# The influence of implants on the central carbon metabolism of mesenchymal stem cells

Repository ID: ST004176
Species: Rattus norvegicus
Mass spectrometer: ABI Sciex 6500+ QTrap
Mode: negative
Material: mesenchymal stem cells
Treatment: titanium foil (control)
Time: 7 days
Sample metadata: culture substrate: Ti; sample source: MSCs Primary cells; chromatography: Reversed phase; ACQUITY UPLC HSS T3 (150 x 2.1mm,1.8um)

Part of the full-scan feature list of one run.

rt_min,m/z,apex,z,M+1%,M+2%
0.64,205.900,3.7e3,-,-,-
0.66,78.900,1.7e3,-,-,-
0.69,205.900,4.3e3,-,-,-
0.84,136.800,3.3e3,-,-,-
0.87,78.900,4.0e3,-,-,-
0.89,205.900,1.3e5,-,-,-
1.13,78.900,1.7e3,-,-,-
1.43,78.900,5.0e3,-,-,-
1.87,205.900,2.6e4,-,-,-
2.02,205.900,4.0e3,-,-,-
2.06,205.900,3.0e3,-,-,-
2.48,205.900,2.7e3,-,-,-
2.76,205.900,5.0e3,-,-,-
3.00,205.900,1.3e4,-,-,-
3.44,205.900,2.7e3,-,-,-
3.53,205.900,4.3e3,-,-,-
3.73,205.900,2.7e3,-,-,-
3.84,205.900,4.7e3,-,-,-
4.07,205.900,3.3e3,-,-,-
4.17,205.900,2.3e3,-,-,-
4.38,205.900,7.0e3,-,-,-
4.38,136.800,3.3e3,-,-,-
4.56,78.900,2.7e3,-,-,-
4.59,136.800,2.7e3,-,-,-
4.60,232.900,2.3e3,-,-,-
4.73,205.900,2.0e3,-,-,-
5.06,78.900,1.7e3,-,-,-
5.14,205.900,1.7e3,-,-,-
5.36,78.900,2.0e3,-,-,-
5.40,205.900,4.3e3,-,-,-
5.43,136.800,5.7e3,-,-,-
5.51,78.900,2.0e3,-,-,-
5.63,78.900,6.4e4,-,-,-
5.66,136.800,1.7e3,-,-,-
5.67,205.900,5.0e3,-,-,-
5.76,78.900,2.0e4,-,-,-
5.86,136.800,4.7e3,-,-,-
6.06,78.900,5.0e3,-,-,-
6.09,136.800,6.7e3,-,-,-
6.23,205.900,3.3e3,-,-,-
6.23,78.900,1.3e3,-,-,-
6.33,136.800,1.7e3,-,-,-
6.53,205.900,3.7e3,-,-,-
6.77,136.800,2.8e4,-,-,-
6.85,205.900,2.3e3,-,-,-
6.90,205.900,2.3e3,-,-,-
6.94,78.900,2.3e3,-,-,-
6.99,205.900,2.3e3,-,-,-
7.04,136.800,2.7e3,-,-,-
7.12,205.900,2.7e3,-,-,-
7.22,205.900,2.7e3,-,-,-
7.27,78.900,5.3e3,-,-,-
7.28,136.800,1.3e4,-,-,-
7.36,205.900,3.0e3,-,-,-
7.45,136.800,1.7e3,-,-,-
7.50,78.900,2.7e3,-,-,-
7.62,78.900,1.7e4,-,-,-
7.62,205.900,2.0e3,-,-,-
7.69,136.800,1.7e3,-,-,-
7.77,205.900,2.3e3,-,-,-
7.95,78.900,3.3e3,-,-,-
7.95,177.900,2.0e3,-,-,-
7.96,205.900,2.3e3,-,-,-
8.11,136.800,5.3e3,-,-,-
8.40,205.900,1.7e3,-,-,-
8.46,219.800,1.3e3,-,-,-
8.50,136.800,2.4e4,-,-,-
8.53,205.900,4.0e3,-,-,-
8.57,205.900,1.7e3,-,-,-
8.57,78.900,2.4e4,-,-,-
8.68,205.900,3.0e3,-,-,-
8.76,177.900,3.0e3,-,-,-
8.84,177.900,4.3e3,-,-,-
8.89,136.800,3.7e3,-,-,-
8.90,78.900,3.3e3,-,-,-
9.07,78.900,1.7e3,-,-,-
9.12,136.800,4.3e3,-,-,-
9.19,78.900,3.0e3,-,-,-
9.24,205.900,2.3e3,-,-,-
9.25,232.900,1.7e3,-,-,-
9.37,78.900,1.7e3,-,-,-
9.39,232.300,6.7e3,-,-,-
9.43,136.800,7.0e3,-,-,-
9.55,78.900,3.0e3,-,-,-
9.57,177.900,1.7e3,-,-,-
9.66,205.900,9.6e4,-,-,-
9.70,136.800,1.0e4,-,-,-
9.77,78.900,5.7e3,-,-,-
9.84,78.900,2.3e3,-,-,-
9.89,177.800,1.7e3,-,-,-
9.92,78.900,2.0e3,-,-,-
10.00,136.800,3.5e4,-,-,-
10.16,177.900,1.7e3,-,-,-
10.17,205.900,2.7e3,-,-,-
10.19,177.800,6.3e3,-,-,-
10.20,78.900,1.3e4,-,-,-
10.22,136.800,4.7e3,-,-,-
10.27,205.900,2.3e3,-,-,-
10.28,177.900,3.0e3,-,-,-
10.38,205.900,2.0e3,-,-,-
